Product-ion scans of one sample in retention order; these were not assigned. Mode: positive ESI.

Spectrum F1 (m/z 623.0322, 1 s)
(331.944,9.7)
(393.964,19.1)
(413.972,12.3)
(415.966,9.9)
(455.982,15.1)
(475.990,19.6)
(477.985,30.3)
(540.004,85.0)
(558.014,27.0)
(623.032,100.0)

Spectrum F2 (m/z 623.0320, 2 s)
(331.945,10.2)
(393.963,18.3)
(413.970,11.0)
(415.966,11.4)
(455.983,16.5)
(475.990,18.6)
(477.986,33.5)
(540.004,85.3)
(558.015,29.3)
(623.032,100.0)

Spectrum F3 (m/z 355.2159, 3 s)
(169.084,4.5)
(183.046,4.1)
(186.900,3.3)
(192.070,4.1)
(250.923,3.2)
(353.202,7.2)
(355.216,100.0)

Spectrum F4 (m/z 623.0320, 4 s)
(331.945,9.4)
(393.964,18.0)
(413.972,11.4)
(415.966,10.8)
(455.983,16.0)
(475.990,18.7)
(477.985,32.1)
(540.004,83.6)
(558.015,26.1)
(623.032,100.0)

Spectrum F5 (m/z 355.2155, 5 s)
(91.027,4.8)
(109.074,4.7)
(121.078,4.1)
(173.111,4.3)
(208.870,6.1)
(209.113,4.1)
(220.919,4.2)
(339.211,4.7)
(353.191,5.5)
(355.215,100.0)

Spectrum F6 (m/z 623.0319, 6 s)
(331.944,10.6)
(393.964,17.6)
(413.971,12.2)
(415.967,11.5)
(455.982,16.8)
(475.989,19.6)
(477.985,32.7)
(540.004,84.6)
(558.016,28.2)
(623.031,100.0)

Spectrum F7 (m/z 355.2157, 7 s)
(135.096,5.5)
(180.910,4.1)
(312.902,5.7)
(353.166,6.1)
(353.196,8.8)
(355.216,100.0)

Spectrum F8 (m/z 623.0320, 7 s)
(331.944,11.1)
(393.964,21.0)
(413.971,11.1)
(415.967,11.4)
(455.983,17.4)
(475.990,18.2)
(477.985,31.6)
(540.004,81.9)
(558.015,26.4)
(623.031,100.0)

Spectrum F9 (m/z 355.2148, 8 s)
(109.074,7.1)
(131.059,5.5)
(157.079,7.1)
(208.911,6.3)
(295.145,5.8)
(311.819,5.6)
(330.917,5.9)
(353.199,12.3)
(355.214,100.0)

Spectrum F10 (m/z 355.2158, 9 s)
(174.877,3.5)
(274.916,3.5)
(353.156,5.0)
(353.197,7.6)
(355.215,100.0)

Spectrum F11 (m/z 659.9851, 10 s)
(325.204,21.1)
(339.183,39.2)
(341.201,100.0)
(342.203,17.5)
(343.216,28.1)
(345.231,13.8)
(355.178,25.4)
(355.214,71.8)
(356.220,29.1)
(357.192,24.3)

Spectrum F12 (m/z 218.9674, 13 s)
(84.999,100.0)
(108.936,10.1)
(116.021,35.4)
(120.963,7.6)
(134.974,7.6)
(146.926,9.1)
(158.095,16.2)
(160.016,14.2)
(174.091,17.4)
(176.050,9.1)

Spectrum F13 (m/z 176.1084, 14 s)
(75.013,4.7)
(84.052,7.1)
(84.999,37.5)
(88.995,9.3)
(112.085,5.0)
(114.066,12.7)
(117.030,13.1)
(128.083,13.5)
(174.093,100.0)
(176.109,47.1)

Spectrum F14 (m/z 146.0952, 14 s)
(60.051,1.1)
(72.050,1.1)
(82.036,1.8)
(84.052,2.8)
(87.015,17.0)
(100.046,1.2)
(121.960,1.1)
(128.047,5.0)
(144.080,29.9)
(146.095,100.0)

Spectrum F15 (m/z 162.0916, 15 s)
(85.001,12.1)
(88.009,3.7)
(88.045,2.3)
(101.032,4.2)
(102.065,25.9)
(103.012,13.3)
(118.061,2.2)
(160.076,17.4)
(160.101,11.8)
(162.092,100.0)

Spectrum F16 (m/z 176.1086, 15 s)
(84.051,5.1)
(84.999,41.1)
(88.995,7.8)
(102.029,3.8)
(112.086,5.2)
(114.066,10.8)
(117.030,11.3)
(128.082,11.0)
(174.093,100.0)
(176.109,41.0)

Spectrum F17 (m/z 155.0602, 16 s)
(68.018,4.2)
(95.032,19.1)
(109.050,100.0)
(110.057,59.5)
(111.064,9.0)
(137.048,10.6)
(155.060,42.6)

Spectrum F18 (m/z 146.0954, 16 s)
(58.036,2.6)
(60.051,2.9)
(84.015,1.8)
(87.015,18.8)
(98.069,2.9)
(123.992,1.5)
(128.045,2.4)
(144.079,30.0)
(146.095,100.0)

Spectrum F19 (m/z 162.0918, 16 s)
(60.998,3.9)
(85.000,10.3)
(98.067,5.2)
(101.032,14.2)
(102.064,37.9)
(103.012,20.7)
(114.064,5.5)
(160.075,23.9)
(160.103,20.2)
(162.092,100.0)

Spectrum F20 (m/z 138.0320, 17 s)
(65.007,4.8)
(78.004,10.7)
(79.012,7.0)
(92.021,44.7)
(93.028,15.5)
(94.037,55.0)
(96.017,8.1)
(110.034,11.9)
(125.023,4.9)
(138.032,100.0)

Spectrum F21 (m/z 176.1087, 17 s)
(84.051,8.0)
(84.999,35.2)
(108.054,6.1)
(112.085,8.6)
(114.065,11.5)
(117.030,11.8)
(128.083,11.2)
(159.066,8.8)
(174.093,100.0)
(176.108,37.5)

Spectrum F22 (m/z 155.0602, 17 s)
(68.018,4.1)
(95.032,16.1)
(109.050,100.0)
(110.057,52.7)
(111.063,7.4)
(137.048,12.6)
(155.060,43.4)

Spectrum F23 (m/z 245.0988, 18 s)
(85.000,8.3)
(137.048,30.3)
(150.056,20.6)
(151.064,13.5)
(183.059,7.7)
(184.065,22.5)
(185.072,8.0)
(186.081,100.0)
(230.074,29.9)
(245.099,51.4)

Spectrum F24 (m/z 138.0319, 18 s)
(65.006,3.7)
(78.004,11.6)
(79.011,7.2)
(92.022,42.3)
(93.029,18.1)
(94.037,53.6)
(95.039,4.5)
(96.017,7.1)
(110.034,14.9)
(138.032,100.0)

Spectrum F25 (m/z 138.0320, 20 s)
(65.007,5.4)
(78.004,13.1)
(79.010,7.3)
(92.021,30.2)
(93.029,17.2)
(94.037,48.0)
(95.040,5.6)
(96.016,7.5)
(110.034,14.0)
(138.032,100.0)

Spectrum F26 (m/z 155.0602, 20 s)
(95.033,17.3)
(109.050,100.0)
(110.057,53.2)
(111.063,8.6)
(137.048,7.1)
(155.060,33.8)

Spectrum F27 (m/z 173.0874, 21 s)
(90.875,12.6)
(92.872,4.2)
(103.028,3.9)
(114.064,4.1)
(128.083,4.2)
(130.042,7.5)
(143.049,13.2)
(144.058,100.0)
(145.061,16.7)
(155.039,5.9)

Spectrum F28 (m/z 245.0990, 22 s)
(137.049,25.0)
(150.058,14.6)
(155.060,9.2)
(168.068,9.4)
(184.067,22.0)
(185.074,7.9)
(186.081,100.0)
(209.078,10.1)
(230.075,30.5)
(245.098,37.5)

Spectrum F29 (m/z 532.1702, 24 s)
(146.038,7.9)
(162.035,33.2)
(164.050,100.0)
(165.054,13.9)
(176.051,24.0)
(177.057,12.5)
(325.107,22.7)
(353.105,9.6)
(381.100,36.2)
(532.170,7.2)

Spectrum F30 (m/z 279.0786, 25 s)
(92.021,32.0)
(108.018,58.2)
(122.047,8.8)
(124.062,100.0)
(125.065,5.5)
(155.990,48.0)
(186.014,40.4)
(204.027,51.2)
(213.097,22.2)
(279.079,13.3)

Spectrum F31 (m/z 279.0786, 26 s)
(92.021,34.0)
(108.018,64.7)
(122.047,7.1)
(124.062,100.0)
(125.065,5.8)
(155.990,38.8)
(186.014,29.7)
(204.026,46.6)
(213.097,19.7)
(279.078,9.9)

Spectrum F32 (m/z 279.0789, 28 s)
(92.021,25.5)
(108.018,55.9)
(122.048,7.3)
(124.062,100.0)
(125.066,4.6)
(155.990,36.5)
(186.014,24.8)
(204.027,48.1)
(213.097,16.4)
(279.080,8.7)

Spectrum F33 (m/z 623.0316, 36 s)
(393.964,18.2)
(413.972,12.9)
(415.967,12.1)
(455.983,17.9)
(475.990,18.3)
(477.986,35.8)
(540.004,90.2)
(541.006,9.7)
(558.015,31.7)
(623.032,100.0)

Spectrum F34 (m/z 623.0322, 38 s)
(393.964,18.1)
(413.970,11.0)
(415.966,11.3)
(455.983,16.8)
(475.990,17.5)
(477.985,30.2)
(540.004,87.0)
(541.007,10.6)
(558.015,28.3)
(623.032,100.0)

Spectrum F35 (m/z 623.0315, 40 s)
(393.964,18.3)
(413.970,9.5)
(415.968,11.5)
(455.983,16.2)
(475.990,16.7)
(477.986,29.6)
(540.004,81.5)
(541.006,8.8)
(558.014,25.6)
(623.032,100.0)

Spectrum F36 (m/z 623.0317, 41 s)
(331.944,9.6)
(393.963,16.6)
(413.972,11.0)
(415.967,10.4)
(455.983,14.6)
(475.991,18.6)
(477.986,31.4)
(540.004,79.0)
(558.015,26.7)
(623.031,100.0)

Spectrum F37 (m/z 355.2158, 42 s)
(84.932,7.7)
(161.074,5.3)
(230.134,6.0)
(255.089,5.2)
(258.159,4.9)
(353.197,13.0)
(355.217,100.0)

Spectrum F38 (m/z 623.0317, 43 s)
(331.944,10.0)
(393.964,17.8)
(413.971,11.5)
(415.967,11.8)
(455.983,15.2)
(475.990,17.1)
(477.986,30.2)
(540.004,77.2)
(558.016,25.0)
(623.031,100.0)

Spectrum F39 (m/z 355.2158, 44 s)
(94.045,6.6)
(153.070,6.0)
(157.077,5.8)
(187.095,5.5)
(311.192,6.0)
(353.195,14.2)
(355.215,100.0)

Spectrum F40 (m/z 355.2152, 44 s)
(107.060,4.6)
(151.095,5.1)
(227.174,5.4)
(230.117,5.0)
(353.204,9.7)
(355.214,100.0)

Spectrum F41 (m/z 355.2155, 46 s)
(155.064,4.8)
(157.086,4.6)
(157.112,5.0)
(185.116,5.4)
(227.128,4.9)
(229.098,5.1)
(294.896,5.5)
(341.164,5.2)
(353.201,9.0)
(355.216,100.0)

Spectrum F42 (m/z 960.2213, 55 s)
(325.206,14.1)
(339.183,88.1)
(340.190,17.4)
(341.199,100.0)
(342.207,12.8)
(343.210,9.2)
(357.191,9.0)
(359.201,5.2)
(644.012,82.3)
(645.013,13.5)

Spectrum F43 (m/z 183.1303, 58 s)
(72.050,100.0)
(84.930,8.3)
(97.943,20.4)
(113.937,8.1)
(118.898,4.0)
(122.926,4.5)
(122.991,4.3)
(130.940,3.6)
(158.950,4.8)
(176.961,11.8)

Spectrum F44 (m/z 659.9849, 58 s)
(325.207,16.6)
(339.184,56.5)
(340.185,19.7)
(341.199,100.0)
(343.214,30.7)
(355.182,47.8)
(355.217,55.9)
(356.186,15.6)
(356.221,18.5)
(357.196,17.4)

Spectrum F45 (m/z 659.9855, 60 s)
(325.202,24.8)
(327.219,12.7)
(339.185,22.9)
(341.197,100.0)
(342.201,17.3)
(343.213,37.6)
(355.181,25.0)
(355.217,74.9)
(356.218,34.2)
(357.193,25.5)

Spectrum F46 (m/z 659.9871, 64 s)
(325.205,16.4)
(339.187,24.0)
(340.185,13.1)
(341.198,100.0)
(342.205,25.8)
(343.219,23.4)
(345.233,14.3)
(355.176,23.2)
(355.216,44.8)
(357.192,29.8)

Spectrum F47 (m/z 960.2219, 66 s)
(325.203,12.6)
(339.183,96.7)
(340.187,16.1)
(341.199,66.7)
(342.203,19.0)
(343.209,6.5)
(357.193,7.4)
(359.210,6.1)
(644.012,100.0)
(645.018,5.7)

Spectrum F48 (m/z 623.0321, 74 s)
(393.964,19.0)
(413.971,13.2)
(415.966,11.1)
(455.982,15.7)
(475.990,18.4)
(477.985,32.0)
(540.004,82.5)
(541.006,9.6)
(558.016,25.5)
(623.032,100.0)

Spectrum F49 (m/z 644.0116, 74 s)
(325.203,100.0)
(326.207,26.3)
(327.219,70.9)
(328.223,14.9)
(329.246,6.7)
(339.182,33.0)
(341.200,46.1)
(343.214,20.8)
(602.023,11.1)
(644.012,61.0)

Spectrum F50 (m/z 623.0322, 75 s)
(331.944,8.7)
(393.963,17.5)
(413.970,11.4)
(415.967,10.1)
(455.982,16.1)
(475.989,16.6)
(477.985,31.1)
(540.003,81.8)
(558.014,24.1)
(623.031,100.0)

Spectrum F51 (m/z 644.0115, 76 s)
(325.205,100.0)
(326.207,25.3)
(327.219,61.5)
(339.185,40.1)
(340.182,11.9)
(341.198,70.5)
(342.199,14.8)
(343.220,11.0)
(602.016,25.5)
(644.010,47.7)

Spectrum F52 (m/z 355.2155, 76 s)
(102.945,5.2)
(144.969,5.0)
(157.079,6.4)
(187.129,4.6)
(191.093,6.3)
(221.101,4.6)
(310.847,4.3)
(353.160,4.3)
(353.198,13.3)
(355.214,100.0)

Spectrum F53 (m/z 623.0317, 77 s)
(331.945,11.0)
(393.963,17.4)
(413.971,13.4)
(415.966,10.8)
(455.983,15.9)
(475.990,19.2)
(477.985,31.5)
(540.004,85.9)
(558.015,25.7)
(623.032,100.0)

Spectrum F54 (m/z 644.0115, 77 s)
(325.204,100.0)
(326.205,22.0)
(327.218,46.3)
(328.226,15.2)
(339.183,31.9)
(340.182,22.4)
(341.198,30.1)
(342.204,18.3)
(602.025,14.2)
(644.010,79.4)

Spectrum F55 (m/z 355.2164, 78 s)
(91.026,4.3)
(130.057,5.5)
(131.059,5.2)
(133.079,5.2)
(145.078,5.0)
(149.074,5.4)
(161.076,4.3)
(178.060,5.4)
(353.202,7.6)
(355.216,100.0)

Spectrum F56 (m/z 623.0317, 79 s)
(393.963,18.1)
(413.970,11.4)
(415.968,12.4)
(455.983,16.6)
(475.989,17.4)
(477.986,32.3)
(540.004,85.3)
(541.007,10.2)
(558.015,26.1)
(623.032,100.0)

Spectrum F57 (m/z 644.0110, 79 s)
(325.204,100.0)
(326.205,18.2)
(327.219,60.8)
(328.221,17.9)
(339.189,22.8)
(341.199,68.1)
(342.203,17.2)
(343.213,16.9)
(602.026,23.8)
(644.012,53.0)

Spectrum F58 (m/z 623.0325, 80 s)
(331.945,11.3)
(393.964,19.0)
(413.970,12.5)
(415.967,11.5)
(455.984,17.4)
(475.990,18.8)
(477.986,32.7)
(540.004,87.4)
(558.015,26.7)
(623.032,100.0)

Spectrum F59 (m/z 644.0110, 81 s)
(325.204,100.0)
(326.209,20.4)
(327.219,65.5)
(328.224,10.5)
(339.183,28.3)
(341.199,59.6)
(342.208,9.5)
(403.203,14.7)
(602.028,14.0)
(644.012,65.4)

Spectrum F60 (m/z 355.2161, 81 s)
(107.058,5.7)
(157.082,4.6)
(162.031,4.8)
(206.911,4.5)
(339.198,4.3)
(353.201,7.8)
(355.215,100.0)

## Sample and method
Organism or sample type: Sarcophyton glaucum
Mass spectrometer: maXis
Method: C18 reverse phase, ESI positive, maXis
Latitude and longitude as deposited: 6.98 N, 134.22 E
Material: soft coral crude extract
Extract: dichloromethane-methanol (1:1)
Strain: S. glaucum clade F
Setting: Peleliu
Dataset: Sarcophyton coral samples from Palau
Keywords: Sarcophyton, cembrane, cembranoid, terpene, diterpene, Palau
